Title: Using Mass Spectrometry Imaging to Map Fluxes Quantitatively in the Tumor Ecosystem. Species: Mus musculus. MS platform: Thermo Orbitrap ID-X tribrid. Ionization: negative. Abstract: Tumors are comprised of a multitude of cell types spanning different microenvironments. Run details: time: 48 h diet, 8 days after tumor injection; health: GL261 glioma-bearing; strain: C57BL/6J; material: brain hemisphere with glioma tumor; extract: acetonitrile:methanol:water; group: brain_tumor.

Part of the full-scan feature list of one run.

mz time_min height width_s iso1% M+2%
251.041 8.87 2.0e4 13 9 -
133.012 8.87 7.1e3 8 - -
75.962 8.87 4.1e3 15 - -
156.895 8.87 2.6e3 17 - -
77.970 8.87 2.2e3 34 - -
207.051 8.90 1.5e4 10 5 -
102.056 8.90 4.4e3 15 - -
75.009 8.90 3.9e3 27 - -
148.040 8.90 3.0e3 31 - -
249.025 8.90 2.7e3 34 - -
162.982 8.90 2.4e3 19 - -
164.895 8.90 1.7e3 13 - -
368.999 8.93 3.2e4 10 8 -
86.975 8.93 3.0e4 32 - -
192.023 8.93 9.7e3 11 - -
183.996 8.93 7.2e3 10 - -
134.047 8.93 6.1e3 15 - -
544.965 8.93 4.6e3 10 - -
91.040 8.93 3.2e3 15 - -
813.990 8.93 2.4e3 6 - -
230.525 8.93 2.3e3 15 - -
245.030 8.93 2.2e3 15 - -
679.986 8.93 1.7e3 12 - -
96.009 8.93 1.6e3 56 - -
226.861 8.93 1.5e3 27 - -
638.033 8.96 1.8e4 11 17 -
440.916 8.96 8.5e3 8 - -
208.535 8.96 5.6e3 8 - -
83.025 8.96 5.2e3 19 - -
85.029 8.96 4.9e3 8 - -
203.020 8.96 4.8e3 11 - -
154.947 8.96 2.6e3 13 - -
172.958 8.96 2.5e3 31 - -
87.003 8.96 2.5e3 11 - -
382.100 8.96 2.5e3 10 - -
346.056 8.96 2.2e3 8 - -
484.050 8.96 2.0e3 8 - -
159.030 8.96 1.9e3 17 - -
140.983 9.00 1.2e4 11 - -
166.975 9.00 9.0e3 10 - -
